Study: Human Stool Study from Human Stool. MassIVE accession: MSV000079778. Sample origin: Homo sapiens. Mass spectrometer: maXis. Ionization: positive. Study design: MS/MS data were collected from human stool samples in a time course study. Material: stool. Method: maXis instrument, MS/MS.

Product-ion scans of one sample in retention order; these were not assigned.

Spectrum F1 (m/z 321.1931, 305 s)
peak_mz	norm. int.
108.0861	752
126.0960	189
136.0814	676
137.0847	114
148.0812	144
150.0975	999
168.1086	587
178.0920	371
196.1036	162
233.1743	126

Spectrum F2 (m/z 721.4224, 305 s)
peak_mz	norm. int.
133.0915	165
177.1187	121
261.1419	48
305.1672	49
437.2539	50
481.2808	75
718.4052	76
718.9097	82
719.4141	78
721.4197	999

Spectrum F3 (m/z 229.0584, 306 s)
peak_mz	norm. int.
127.0575	91
128.0678	501
129.0744	166
139.0608	260
155.0650	166
157.0711	999
168.0663	114
173.0637	112
185.0659	323
229.0567	258

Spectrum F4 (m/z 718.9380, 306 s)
peak_mz	norm. int.
133.0915	999
137.0664	286
155.0762	281
177.1195	826
199.1069	466
305.1674	371
349.1985	284
393.2259	366
481.2842	547
525.3082	372

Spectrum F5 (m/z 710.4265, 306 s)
peak_mz	norm. int.
133.0915	999
177.1197	474
305.1692	525
349.1956	415
393.2306	364
437.2547	472
438.2525	337
481.2834	449
525.3101	605
569.3311	332

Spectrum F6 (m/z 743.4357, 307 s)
peak_mz	norm. int.
133.0913	113
177.1186	73
261.1408	50
349.1944	63
437.2485	57
481.2772	55
740.4200	94
740.9205	81
741.4222	70
743.4326	999

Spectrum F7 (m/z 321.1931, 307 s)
peak_mz	norm. int.
108.0859	999
126.0967	292
136.0811	776
148.0824	218
150.0972	953
166.0911	267
168.1089	673
178.0925	444
196.1046	257
275.1846	157

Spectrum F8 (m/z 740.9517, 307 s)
peak_mz	norm. int.
133.0921	999
177.1186	641
287.1629	317
305.1623	326
349.1949	366
393.2236	336
437.2493	349
481.2825	439
525.3051	496
569.3359	335

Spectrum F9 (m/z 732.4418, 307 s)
peak_mz	norm. int.
133.0926	999
155.0751	346
177.1206	482
261.1440	347
305.1690	319
349.1980	502
437.2528	478
481.2800	673
525.3054	626
569.3342	470

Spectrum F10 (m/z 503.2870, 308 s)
peak_mz	norm. int.
133.0924	656
199.1100	471
207.0658	502
233.0765	826
349.1988	519
393.2229	664
437.2483	473
481.2766	488
501.6102	999
503.2846	722

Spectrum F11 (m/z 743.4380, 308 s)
peak_mz	norm. int.
133.0915	155
177.1202	107
349.1938	55
393.2227	48
437.2509	49
481.2823	62
740.4229	114
740.9240	66
741.4290	82
743.4324	999

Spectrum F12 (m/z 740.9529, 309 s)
peak_mz	norm. int.
133.0911	999
137.0649	261
177.1185	463
199.1027	326
349.1955	339
393.2238	453
437.2535	328
481.2813	467
525.3042	324
569.3372	265

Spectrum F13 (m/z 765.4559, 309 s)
peak_mz	norm. int.
133.0915	212
177.1197	172
261.1386	71
305.1712	57
437.2481	61
481.2783	60
762.4323	130
762.9416	147
763.4484	91
765.4467	999

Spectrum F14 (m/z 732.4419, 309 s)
peak_mz	norm. int.
133.0914	999
177.1202	540
305.1670	661
349.1951	457
393.2218	452
437.2519	413
481.2787	454
525.3094	496
569.3323	527
613.3705	724

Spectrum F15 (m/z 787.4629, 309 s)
peak_mz	norm. int.
133.0909	310
155.0729	136
177.1193	217
393.2226	93
437.2509	128
481.2911	94
784.4469	88
784.9497	182
785.4456	106
787.4590	999

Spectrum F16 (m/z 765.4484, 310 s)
peak_mz	norm. int.
133.0909	127
177.1204	72
287.1565	50
305.1646	59
481.2799	69
569.3336	56
762.4371	123
762.9393	120
763.4359	83
765.4470	999

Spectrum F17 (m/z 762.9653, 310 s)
peak_mz	norm. int.
111.0484	428
133.0916	999
177.1202	912
305.1702	539
393.2225	439
437.2512	442
438.2609	481
481.2780	736
525.3054	441
569.3324	605

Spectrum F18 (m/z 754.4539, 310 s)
peak_mz	norm. int.
133.0911	999
177.1184	955
261.1405	556
305.1691	643
349.1930	882
393.2262	526
437.2494	774
481.2815	591
525.3088	849
569.3347	435

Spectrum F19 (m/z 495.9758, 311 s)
peak_mz	norm. int.
113.0664	267
120.0844	270
133.0907	999
137.0649	542
155.0760	451
177.1176	483
184.0827	293
375.2196	293
475.3813	811
476.3818	358

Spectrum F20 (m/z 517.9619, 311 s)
peak_mz	norm. int.
133.0919	564
177.1168	478
277.1087	487
349.1951	904
393.2226	999
437.2526	868
438.2497	431
481.2775	936
515.9467	595
516.2976	433

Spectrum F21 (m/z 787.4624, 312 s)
peak_mz	norm. int.
111.0477	49
133.0913	185
177.1176	118
217.1121	48
349.1926	57
481.2808	57
784.4489	112
784.9481	86
785.4519	117
787.4600	999

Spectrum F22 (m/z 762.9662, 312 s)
peak_mz	norm. int.
133.0911	999
137.0646	300
155.0762	300
177.1176	663
217.1161	172
261.1325	177
305.1652	220
437.2484	214
481.2764	192
525.3095	244

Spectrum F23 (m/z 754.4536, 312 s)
peak_mz	norm. int.
133.0925	740
177.1180	743
217.1169	548
305.1660	707
349.1958	493
393.2233	639
437.2487	999
481.2831	625
525.3051	605
569.3357	493

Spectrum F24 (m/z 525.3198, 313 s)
peak_mz	norm. int.
111.0505	327
133.0907	999
177.1159	634
217.1072	385
277.1047	332
349.1957	507
393.2238	614
437.2496	643
445.2370	591
481.2801	705

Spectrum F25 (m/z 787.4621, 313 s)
peak_mz	norm. int.
133.0911	137
177.1177	99
243.1333	52
349.1938	66
437.2493	62
569.3375	61
784.4470	107
784.9493	84
785.4542	67
787.4587	999

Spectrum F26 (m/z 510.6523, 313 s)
peak_mz	norm. int.
91.0541	299
111.0488	222
113.0638	261
133.0912	999
137.0652	222
139.0773	239
177.1209	265
287.1564	304
396.3479	184
481.2802	177

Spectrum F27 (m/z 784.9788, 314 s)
peak_mz	norm. int.
133.0914	999
177.1186	508
221.1467	185
349.1975	261
393.2244	336
437.2486	291
438.2558	171
481.2793	324
525.3145	368
569.3331	172

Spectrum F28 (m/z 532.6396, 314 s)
peak_mz	norm. int.
133.0907	999
261.1385	571
305.1712	590
349.2000	619
393.2219	522
437.2514	714
481.2771	608
525.3067	938
530.6263	552
532.6413	550

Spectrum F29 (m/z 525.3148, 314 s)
peak_mz	norm. int.
111.0491	215
120.0857	256
133.0909	999
137.0654	335
155.0776	269
177.1172	426
217.1128	201
393.2248	236
481.2786	236
525.3088	278

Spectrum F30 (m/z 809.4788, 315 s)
peak_mz	norm. int.
133.0923	120
155.0763	61
177.1197	67
305.1725	60
437.2521	52
481.2818	50
806.4676	100
806.9668	98
807.4630	81
809.4772	999

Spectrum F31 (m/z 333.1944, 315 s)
peak_mz	norm. int.
227.1267	310
228.1346	211
243.1597	619
245.1376	694
257.1749	999
258.1785	251
260.1633	206
301.1651	370
302.1747	481
333.1944	233

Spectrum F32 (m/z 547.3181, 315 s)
peak_mz	norm. int.
133.0914	681
144.0851	373
305.1706	347
349.1956	397
437.2525	465
481.2812	936
525.3061	418
545.3065	663
545.6390	505
547.3141	999

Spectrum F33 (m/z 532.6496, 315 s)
peak_mz	norm. int.
133.0921	785
177.1169	679
217.1140	425
261.1431	541
349.1975	603
393.2271	605
407.2593	615
437.2534	584
481.2812	999
525.3129	804

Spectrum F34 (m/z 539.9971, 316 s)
peak_mz	norm. int.
113.0650	288
133.0931	999
137.0648	282
177.1208	613
305.1755	386
349.1960	431
393.2314	285
437.2518	568
481.2844	397
525.3085	393

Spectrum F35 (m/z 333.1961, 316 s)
peak_mz	norm. int.
213.1115	198
227.1281	232
228.1358	216
243.1601	666
245.1397	806
257.1761	999
260.1642	354
287.1501	219
301.1682	434
302.1754	377

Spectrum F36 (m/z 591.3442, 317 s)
peak_mz	norm. int.
343.1808	999
344.1840	260
345.1877	46
466.2540	103
467.2603	87
468.2654	32
591.3433	162

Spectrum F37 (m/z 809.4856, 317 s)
peak_mz	norm. int.
133.0925	298
137.0646	81
175.1053	54
177.1206	138
393.2239	58
525.3118	81
806.4744	62
806.9764	84
807.4749	91
809.4792	999

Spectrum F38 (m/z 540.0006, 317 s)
peak_mz	norm. int.
102.0736	285
133.0924	999
137.0652	452
155.0761	350
177.1216	541
195.1298	290
349.2003	470
393.2254	334
481.2837	304
525.3091	459

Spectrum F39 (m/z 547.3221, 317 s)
peak_mz	norm. int.
133.0917	708
155.0770	364
261.1417	483
349.1951	445
393.2316	999
437.2537	588
481.2812	661
525.3142	572
545.3194	370
547.3163	369

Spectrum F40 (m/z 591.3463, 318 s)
peak_mz	norm. int.
343.1812	999
344.1856	301
345.1891	67
466.2543	76
467.2585	85
468.2701	62
469.2724	31
481.2881	22
589.3454	22
591.3445	157

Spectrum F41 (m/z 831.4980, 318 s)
peak_mz	norm. int.
133.0932	135
166.1000	55
175.1028	52
177.1206	113
393.2267	76
525.3141	84
569.3414	77
828.4875	105
828.9880	85
831.4964	999

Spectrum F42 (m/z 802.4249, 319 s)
peak_mz	norm. int.
228.1439	217
229.1276	176
246.1545	293
256.1563	429
274.1318	271
284.1534	555
285.1566	147
412.2170	459
529.3001	999
530.3030	373

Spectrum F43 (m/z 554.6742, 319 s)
peak_mz	norm. int.
111.0500	349
133.0944	999
155.0794	474
156.0798	309
177.1209	853
305.1701	341
349.1969	443
437.2563	585
481.2827	474
525.3159	417

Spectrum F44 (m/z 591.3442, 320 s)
peak_mz	norm. int.
343.1808	999
344.1866	511
345.1903	113
466.2527	57
467.2585	63
468.2683	106
469.2749	68
470.2827	25
591.3426	121

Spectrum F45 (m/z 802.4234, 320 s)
peak_mz	norm. int.
228.1434	260
246.1551	457
256.1567	474
274.1291	216
284.1506	679
371.1862	232
412.2148	640
529.2995	999
530.3023	346
802.4202	206

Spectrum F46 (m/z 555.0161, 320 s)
peak_mz	norm. int.
111.0508	202
133.0923	999
137.0651	155
155.0787	320
157.0924	220
177.1187	558
239.1604	199
437.2508	194
481.2824	196
525.3132	202

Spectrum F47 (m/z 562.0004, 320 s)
peak_mz	norm. int.
111.0506	354
133.0920	999
144.0851	363
261.1411	443
305.1703	432
349.1980	479
393.2241	844
437.2535	915
481.2863	743
525.3114	522

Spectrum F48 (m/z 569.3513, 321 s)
peak_mz	norm. int.
133.0918	999
177.1200	513
180.1100	311
227.1826	313
229.1676	363
349.1933	295
393.2287	369
437.2518	395
481.2847	471
525.3036	315

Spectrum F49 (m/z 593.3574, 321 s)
peak_mz	norm. int.
343.1795	821
344.1868	999
345.1896	199
466.2510	26
467.2571	30
468.2678	167
469.2737	135
470.2775	49
591.3404	44
593.3569	278

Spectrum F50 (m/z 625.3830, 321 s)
peak_mz	norm. int.
301.1658	121
343.1774	177
344.1857	401
345.1880	96
466.2474	66
468.2668	999
469.2712	321
593.3566	527
594.3598	193
595.3598	74

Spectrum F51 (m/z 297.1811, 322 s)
peak_mz	norm. int.
110.0654	271
124.0823	363
136.0815	324
164.0773	435
180.1071	316
211.1302	812
225.1458	510
270.1446	258
283.1541	300
285.1711	999

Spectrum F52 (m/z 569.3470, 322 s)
peak_mz	norm. int.
131.0751	238
133.0910	999
137.0660	274
155.0781	341
177.1189	611
229.1655	235
349.1956	257
437.2517	329
481.2814	418
525.3092	548

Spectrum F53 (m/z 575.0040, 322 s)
peak_mz	norm. int.
113.0648	364
133.0938	753
177.1164	384
305.1682	318
393.2233	520
437.2497	435
481.2793	999
525.3088	657
569.3380	886
574.9970	389

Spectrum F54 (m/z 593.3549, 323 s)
peak_mz	norm. int.
343.1781	999
344.1849	906
345.1906	297
467.2563	48
468.2657	137
469.2719	131
470.2811	248
471.2836	52
591.3380	92
593.3542	236

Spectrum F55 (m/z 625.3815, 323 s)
peak_mz	norm. int.
289.1649	79
301.1644	148
329.1588	77
343.1759	162
344.1845	417
345.1879	105
468.2652	999
469.2675	390
593.3537	743
594.3561	340

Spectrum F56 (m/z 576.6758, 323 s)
peak_mz	norm. int.
111.0495	474
133.0913	665
175.0996	332
349.1988	416
393.2225	686
437.2492	567
481.2765	999
525.3068	447
569.3368	443
574.6499	355

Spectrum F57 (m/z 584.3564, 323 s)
peak_mz	norm. int.
102.0705	290
133.0911	999
177.1196	620
305.1663	284
343.1736	684
393.2188	290
437.2480	361
481.2761	780
525.3049	667
569.3373	494

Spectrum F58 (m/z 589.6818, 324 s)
peak_mz	norm. int.
343.1780	999
344.1843	551
345.1867	29
466.2490	58
467.2552	56
468.2654	93
469.2730	63

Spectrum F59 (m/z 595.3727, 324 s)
peak_mz	norm. int.
166.0928	72
343.1776	151
344.1849	376
345.1943	667
346.1965	165
470.2838	999
471.2855	358
472.2881	50
593.3548	62
595.3721	575

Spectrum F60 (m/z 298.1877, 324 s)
peak_mz	norm. int.
124.0812	272
126.0958	279
152.0756	250
166.0918	706
211.1312	413
212.1371	437
213.1447	354
225.1470	340
271.1517	287
285.1690	999

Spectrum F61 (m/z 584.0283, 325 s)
peak_mz	norm. int.
99.0511	369
111.0494	352
133.0922	999
137.0636	367
138.0644	328
177.1171	899
243.1272	378
305.1720	334
343.1815	502
581.3807	367

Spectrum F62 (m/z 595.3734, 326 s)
peak_mz	norm. int.
166.0918	83
180.1073	41
343.1753	53
344.1831	139
345.1931	685
346.1950	189
470.2823	999
471.2834	449
472.2858	63
595.3696	675

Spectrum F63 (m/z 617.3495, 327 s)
peak_mz	norm. int.
133.0895	288
148.0785	293
190.0910	381
202.0898	688
327.1785	292
367.1722	322
492.2592	981
493.2631	405
525.3041	322
617.3496	999

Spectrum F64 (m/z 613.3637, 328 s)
peak_mz	norm. int.
133.0892	999
177.1159	881
199.0968	438
305.1621	471
365.1518	416
401.1467	423
481.2715	481
492.2577	777
525.2954	915
613.3562	531

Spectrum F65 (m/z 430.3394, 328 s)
peak_mz	norm. int.
128.0743	325
133.0694	218
194.0959	175
212.0738	191
229.1098	172
243.1157	168
251.1305	170
273.2277	170
406.2275	148
430.3401	999

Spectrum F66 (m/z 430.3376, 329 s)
peak_mz	norm. int.
128.0725	634
132.0842	212
133.0673	220
147.0564	277
161.1319	259
163.0597	198
255.2155	269
273.2292	192
299.1066	212
430.3378	999

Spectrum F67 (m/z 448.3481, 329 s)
peak_mz	norm. int.
128.0735	170
140.1089	38
156.1055	26
161.1341	26
255.2157	30
273.2229	38
324.1486	21
430.3376	999
431.3407	312
432.3423	46

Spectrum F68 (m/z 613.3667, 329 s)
peak_mz	norm. int.
111.0481	364
133.0875	999
137.0643	360
147.0441	348
155.0719	235
177.1162	383
327.2066	270
481.2687	265
482.2626	238
492.2473	326

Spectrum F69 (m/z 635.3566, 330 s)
peak_mz	norm. int.
133.0879	999
166.0907	426
177.1147	428
305.1596	426
393.2157	443
481.2673	881
525.2926	546
569.3217	774
633.6887	699
635.3546	869

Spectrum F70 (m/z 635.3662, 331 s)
peak_mz	norm. int.
133.0889	522
142.0428	302
147.0816	326
177.1162	352
326.1588	345
437.2375	999
481.2678	401
525.2966	420
569.3174	333
613.3525	475

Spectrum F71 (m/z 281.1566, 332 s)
peak_mz	norm. int.
105.0731	269
107.0510	377
127.0580	102
132.0590	93
133.0669	999
145.0647	166
147.0826	569
148.0848	98
159.0811	139
173.0935	182

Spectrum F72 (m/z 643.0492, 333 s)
peak_mz	norm. int.
133.0873	999
147.0461	297
177.1154	412
221.1415	259
393.2080	324
437.2433	231
481.2700	291
525.2900	490
526.3100	260
569.3165	235

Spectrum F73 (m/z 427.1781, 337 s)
peak_mz	norm. int.
105.0714	121
133.0663	999
134.0701	148
139.0397	159
151.0406	402
177.0562	72
259.0972	77
271.0986	545
272.0984	244
391.1592	81

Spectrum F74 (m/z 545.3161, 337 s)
peak_mz	norm. int.
133.0860	316
271.1458	301
297.1592	533
298.1690	167
406.2120	177
419.2202	282
420.2309	273
421.2398	999
422.2403	362
545.3124	260

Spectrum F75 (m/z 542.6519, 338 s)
peak_mz	norm. int.
133.0862	539
271.1462	610
297.1611	752
298.1697	297
382.2394	243
406.2114	335
419.2241	433
420.2302	459
421.2373	999
422.2422	330

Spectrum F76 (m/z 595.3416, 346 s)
peak_mz	norm. int.
102.0683	191
133.0864	139
147.0405	188
344.1673	360
345.1765	466
346.1808	156
468.2404	134
470.2602	999
471.2590	309
595.3401	653

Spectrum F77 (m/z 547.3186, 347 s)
peak_mz	norm. int.
271.1391	333
272.1488	455
297.1551	304
298.1625	971
299.1678	226
420.2231	335
421.2334	264
422.2363	999
423.2422	360
547.3228	591

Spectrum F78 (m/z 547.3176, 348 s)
peak_mz	norm. int.
255.1362	185
271.1414	295
273.1488	316
297.1551	365
298.1586	999
299.1610	353
422.2357	416
423.2374	223
424.2448	201
545.3110	206

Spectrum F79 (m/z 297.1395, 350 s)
peak_mz	norm. int.
105.0672	231
107.0470	137
121.0627	164
132.0533	65
133.0614	704
134.0640	97
145.0594	47
147.0762	999
148.0805	125
149.0544	78

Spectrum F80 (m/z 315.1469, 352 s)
peak_mz	norm. int.
103.0501	96
105.0668	361
107.0460	377
121.0607	733
122.0647	169
133.0602	999
134.0640	130
147.0755	340
149.0541	345
159.0737	70

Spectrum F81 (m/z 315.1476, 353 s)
peak_mz	norm. int.
103.0521	127
105.0676	280
107.0459	448
121.0613	974
122.0640	127
133.0599	999
134.0640	90
147.0763	410
148.0753	69
149.0540	353

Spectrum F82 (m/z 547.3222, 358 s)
peak_mz	norm. int.
177.1092	30
299.1716	999
300.1751	298
301.1732	64
422.2402	62
423.2414	63
424.2493	38
433.1640	24
545.3412	24
547.3202	119

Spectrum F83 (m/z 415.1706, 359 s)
peak_mz	norm. int.
121.0632	277
149.0607	189
193.1158	252
231.0590	166
244.0329	999
245.0373	374
317.0931	183
381.1681	191
395.2708	191
415.1721	399

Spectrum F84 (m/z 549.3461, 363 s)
peak_mz	norm. int.
299.1764	812
300.1838	999
301.1867	236
422.2460	25
423.2531	23
424.2585	125
425.2681	185
426.2722	55
547.3304	43
549.3449	248

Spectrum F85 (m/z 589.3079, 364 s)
peak_mz	norm. int.
297.1279	228
299.1409	183
348.2094	130
421.2401	136
462.2070	125
464.2228	999
465.2282	557
466.2365	567
467.2405	164
589.3093	318

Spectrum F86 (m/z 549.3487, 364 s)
peak_mz	norm. int.
285.1619	30
299.1779	634
300.1854	999
301.1893	213
302.1931	29
424.2626	183
425.2697	168
426.2752	54
547.3425	39
549.3476	272

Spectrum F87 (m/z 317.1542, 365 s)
peak_mz	norm. int.
105.0724	206
107.0519	359
121.0671	904
121.0942	212
122.0690	210
124.0793	218
133.0679	999
149.0610	305
229.1367	653
257.1284	357

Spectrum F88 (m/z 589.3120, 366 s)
peak_mz	norm. int.
299.1436	202
348.2123	211
392.2017	141
406.2188	175
421.2420	143
464.2253	999
465.2316	704
466.2400	642
467.2438	155
589.3110	309

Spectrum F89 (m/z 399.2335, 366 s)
peak_mz	norm. int.
107.0512	389
108.0833	153
126.0974	151
150.0938	216
168.1052	999
214.1287	111
272.1326	435
274.1467	173
275.1785	129
293.1919	151

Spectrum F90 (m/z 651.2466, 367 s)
peak_mz	norm. int.
117.0367	92
145.0322	304
146.0365	57
177.0583	999
178.0614	133
337.1493	75
350.1098	75
457.1854	225
458.1852	139
475.1953	91

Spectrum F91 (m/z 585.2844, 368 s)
peak_mz	norm. int.
346.1992	213
348.2137	281
390.1900	222
406.2206	162
421.2446	183
462.2116	467
463.2178	405
464.2266	999
465.2347	448
466.2431	149

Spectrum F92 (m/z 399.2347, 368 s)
peak_mz	norm. int.
107.0516	338
107.0761	124
150.0956	123
168.1064	999
199.1095	152
272.1322	554
273.1367	243
275.1793	133
293.1968	236
315.1332	129

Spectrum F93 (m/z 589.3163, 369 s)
peak_mz	norm. int.
299.1465	433
348.2143	177
392.2073	124
406.2215	200
421.2459	164
464.2290	877
465.2346	619
466.2438	999
467.2463	210
589.3158	206

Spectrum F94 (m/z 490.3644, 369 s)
peak_mz	norm. int.
121.0703	155
161.1374	162
255.2160	220
273.2274	386
383.3001	549
384.3076	147
412.3317	501
430.3415	999
431.3429	398
490.3587	390

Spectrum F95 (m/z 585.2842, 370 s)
peak_mz	norm. int.
301.1599	154
346.2007	275
348.2136	264
404.2063	189
406.2181	171
421.2456	294
462.2149	428
463.2192	441
464.2266	999
465.2340	573

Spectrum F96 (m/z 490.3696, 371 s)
peak_mz	norm. int.
161.1374	175
255.2202	176
273.2314	376
274.2331	91
383.3082	259
412.3345	329
430.3473	999
431.3482	195
472.3568	143
490.3665	461

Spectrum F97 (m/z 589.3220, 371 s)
peak_mz	norm. int.
297.1339	132
299.1497	322
348.2184	183
406.2263	159
421.2520	158
464.2330	877
465.2388	682
466.2485	999
467.2545	208
589.3240	184

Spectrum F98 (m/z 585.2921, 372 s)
peak_mz	norm. int.
344.1862	178
346.2022	214
360.2182	171
404.2082	216
419.2335	200
462.2178	999
463.2232	763
464.2303	648
465.2400	196
585.2897	236

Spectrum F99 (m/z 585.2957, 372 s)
peak_mz	norm. int.
346.2073	178
360.2219	235
390.1966	187
403.2036	163
404.2122	297
419.2374	191
462.2217	999
463.2262	789
464.2344	483
585.2969	252

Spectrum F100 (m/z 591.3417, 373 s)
peak_mz	norm. int.
299.1508	279
346.2069	159
348.2176	200
421.2538	192
464.2360	725
465.2432	628
466.2513	999
467.2558	268
589.3240	198
591.3391	190
